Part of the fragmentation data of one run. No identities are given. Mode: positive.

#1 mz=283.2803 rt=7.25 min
80.9047 (80)
97.0722 (348)
97.1016 (246)
109.0994 (398)
111.1229 (341)
119.0877 (370)
121.0962 (304)
135.1144 (304)
137.0600 (377)
157.0896 (326)
167.1376 (268)
181.1578 (290)
203.1809 (268)
211.0074 (203)
219.2074 (290)
235.2006 (297)
237.2269 (1000)
238.2318 (435)
238.8404 (232)
243.2307 (515)
244.2529 (312)
253.1183 (254)
253.2639 (217)
263.2415 (341)
280.9926 (246)

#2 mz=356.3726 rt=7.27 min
95.0843 (52)
98.9775 (43)
109.1160 (48)
127.1530 (50)
137.1369 (56)
156.1382 (52)
184.1710 (59)
205.1913 (48)
237.2223 (49)
242.1240 (63)
247.2447 (59)
254.2308 (44)
264.0784 (58)
276.1465 (51)
282.0778 (43)
291.1811 (60)
296.2864 (47)
303.3069 (69)
311.2067 (49)
313.2972 (47)
321.3158 (272)
322.3234 (45)
328.0806 (48)
335.1946 (47)
338.3430 (1000)
338.3824 (110)
339.3469 (204)
342.7090 (58)

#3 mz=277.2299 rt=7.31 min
82.8930 (867)
93.8717 (396)
121.0240 (622)
132.9971 (585)
182.9793 (321)
224.1004 (886)
237.2255 (1000)
260.0676 (453)
274.9046 (340)

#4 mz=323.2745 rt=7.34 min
75.9462 (54)
121.0307 (75)
138.1575 (63)
145.0985 (71)
163.1128 (107)
189.9687 (82)
203.1301 (88)
247.2482 (115)
261.2181 (61)
274.0477 (42)
303.2889 (48)
308.2652 (65)
321.1915 (75)
321.2402 (1000)
321.3082 (65)

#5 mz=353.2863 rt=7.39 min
93.0598 (1000)
93.0752 (603)
99.0646 (691)
123.1150 (632)
126.9826 (706)
150.8548 (765)
151.1433 (765)
178.9396 (574)
192.1471 (691)
200.0288 (617)
209.0924 (617)
217.0426 (956)
221.0823 (574)
247.0821 (574)
251.2632 (588)
259.0768 (647)
259.1345 (809)
269.0953 (662)
293.1746 (677)
300.2463 (691)
309.1319 (824)
313.1771 (853)
314.1768 (574)
326.1407 (588)
331.1735 (559)
331.2930 (647)
338.3427 (779)
351.2213 (588)

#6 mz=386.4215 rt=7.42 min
95.0865 (208)
97.9743 (246)
122.0970 (224)
162.9831 (224)
165.9409 (230)
176.9673 (202)
236.1632 (241)
245.1466 (230)
292.1874 (241)
293.1782 (213)
321.2928 (251)
324.1887 (219)
324.3464 (246)
328.3008 (219)
333.2194 (235)
338.3404 (235)
338.3922 (235)
339.3780 (339)
342.1312 (235)
349.8864 (295)
350.3741 (235)
353.0501 (197)
364.2051 (208)
366.3757 (246)
368.3885 (1000)
369.3897 (197)
371.1539 (224)
384.2822 (213)

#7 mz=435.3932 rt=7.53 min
95.0498 (387)
125.1416 (646)
131.0697 (613)
133.0873 (1000)
133.1052 (409)
134.0897 (419)
139.0056 (355)
156.0988 (484)
169.1973 (452)
185.1286 (441)
231.1110 (635)
233.0725 (452)
234.1249 (473)
239.1501 (463)
240.1497 (505)
241.8829 (409)
269.2427 (344)
305.7512 (344)
308.1884 (548)
329.2989 (495)
330.2042 (387)
367.2654 (355)
391.3427 (473)
395.3488 (355)
397.2227 (452)
415.2918 (387)
433.1870 (505)
433.2905 (398)

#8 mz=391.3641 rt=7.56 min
80.9444 (753)
133.0886 (548)
134.0850 (548)
135.1009 (425)
150.0153 (370)
151.0921 (521)
173.0762 (384)
186.0747 (329)
193.1195 (575)
195.1268 (1000)
196.1318 (370)
225.2789 (603)
248.0749 (657)
267.2738 (452)
285.2781 (507)
304.9755 (685)
311.1474 (342)
318.3071 (534)
325.2241 (534)
325.2934 (452)
333.1469 (452)
345.2007 (630)
347.7753 (548)
350.2737 (479)
371.2268 (425)
374.0427 (452)
389.1881 (479)
389.2646 (767)

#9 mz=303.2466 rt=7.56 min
107.0699 (738)
152.9741 (677)
159.0815 (1000)
173.0526 (661)
234.0673 (677)
265.2151 (692)
267.1567 (431)
299.1889 (508)
300.3087 (261)
301.1300 (677)

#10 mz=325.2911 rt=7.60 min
95.0884 (726)
121.1027 (758)
135.1197 (1000)
147.1599 (339)
149.1267 (790)
198.2553 (710)
199.0996 (436)
217.0367 (645)
219.2130 (742)
237.2130 (613)
241.2205 (806)
247.2446 (613)
249.2608 (371)
255.1295 (774)
255.3011 (516)
263.2349 (532)
267.2701 (532)
268.3090 (806)
279.2339 (629)
285.1480 (661)
285.2686 (710)
288.0517 (468)
323.1572 (823)
323.2453 (661)

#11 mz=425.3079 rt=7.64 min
82.0939 (583)
109.0992 (883)
129.0900 (717)
154.1377 (700)
157.0993 (700)
184.8871 (600)
263.2734 (650)
266.9771 (633)
289.1637 (534)
307.1855 (650)
317.1853 (933)
319.1844 (733)
326.2731 (600)
334.1602 (1000)
338.1299 (583)
341.8691 (600)
347.1289 (867)
367.1421 (783)
387.2093 (917)
388.3199 (650)
389.4580 (550)
392.4169 (967)
397.2412 (650)
405.2697 (617)
423.2036 (600)
423.2589 (717)
423.2874 (650)
423.3305 (550)

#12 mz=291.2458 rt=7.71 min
115.0805 (300)
144.1770 (473)
158.1241 (482)
159.9763 (309)
160.1345 (1000)
161.9532 (318)
163.1178 (318)
251.1561 (336)
271.1659 (327)
272.2419 (282)
273.2278 (255)
288.1602 (473)
289.1400 (364)
289.2523 (291)

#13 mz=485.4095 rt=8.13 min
135.0152 (444)
163.0566 (568)
201.1859 (605)
265.9477 (543)
274.1231 (556)
276.7256 (518)
280.0560 (444)
295.1029 (543)
302.0524 (457)
303.1845 (605)
309.2893 (518)
377.2205 (482)
387.1919 (518)
399.2477 (457)
400.2580 (407)
411.2495 (395)
417.6954 (506)
419.2220 (815)
427.0860 (580)
441.1125 (642)
460.9587 (531)
465.4688 (457)
479.8891 (482)
482.4486 (469)
483.3191 (1000)
483.3817 (716)
483.4181 (642)

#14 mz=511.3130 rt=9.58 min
89.9853 (55)
135.0084 (71)
142.9391 (1000)
144.9357 (65)
144.9762 (35)
160.9520 (63)
208.9631 (60)
245.0968 (72)
270.3179 (48)
271.2054 (72)
273.2510 (49)
378.3388 (55)
421.4503 (54)
442.3972 (92)
447.0345 (48)
459.0897 (89)
465.2375 (42)
479.3463 (328)
479.8452 (82)
480.3388 (48)
486.1704 (43)
489.3393 (74)
492.0195 (40)
508.3308 (57)
508.5849 (195)
509.0490 (38)
509.3572 (117)
509.5861 (94)

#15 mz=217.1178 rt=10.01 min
81.0446 (746)
94.9587 (1000)
128.0729 (218)
132.1428 (709)
189.2154 (709)

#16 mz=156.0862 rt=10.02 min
95.0633 (371)
110.0732 (1000)
126.0404 (133)
140.9857 (467)

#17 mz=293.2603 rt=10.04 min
98.9142 (54)
104.8778 (142)
112.9006 (145)
114.9482 (39)
156.9925 (145)
158.9936 (142)
160.1337 (1000)
160.1600 (106)
160.1827 (48)
161.1358 (214)
162.1407 (97)
174.0199 (130)
174.0881 (33)
211.0018 (112)
214.0509 (115)
218.0231 (103)
218.8878 (85)
219.8723 (54)
221.0572 (91)
227.8428 (124)
235.0757 (100)
239.9182 (130)
250.0282 (112)
258.1041 (145)
265.1177 (45)
272.8989 (51)
280.1627 (154)

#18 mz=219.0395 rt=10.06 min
128.1421 (102)
135.9693 (100)
149.9881 (85)
181.1450 (125)
217.1038 (1000)

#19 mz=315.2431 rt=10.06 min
112.8961 (872)
184.0276 (590)
187.9711 (1000)
313.2176 (897)

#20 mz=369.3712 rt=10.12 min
105.0775 (936)
111.9803 (774)
124.0417 (516)
135.0034 (581)
147.1163 (549)
149.1314 (790)
150.0146 (855)
161.1435 (855)
165.9945 (661)
175.1503 (613)
203.0558 (484)
203.1778 (694)
215.1788 (822)
217.1890 (500)
221.2256 (710)
226.7803 (565)
237.9828 (984)
243.2119 (822)
261.2625 (613)
271.2473 (984)
273.2503 (581)
275.0499 (516)
278.0975 (516)
282.2146 (1000)
302.9659 (500)
313.2987 (645)
324.3207 (629)
326.1726 (758)

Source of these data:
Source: Homo sapiens
MS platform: maXis
Sample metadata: method: electrospray ionization (positive), C18 reverse phase, maXis Impact; material: skin swab; extract: ethanol-water (1:1); clinical group: healthy
Project: 3D molecular analysis of skin surface -man -Woman. MS/MS Data
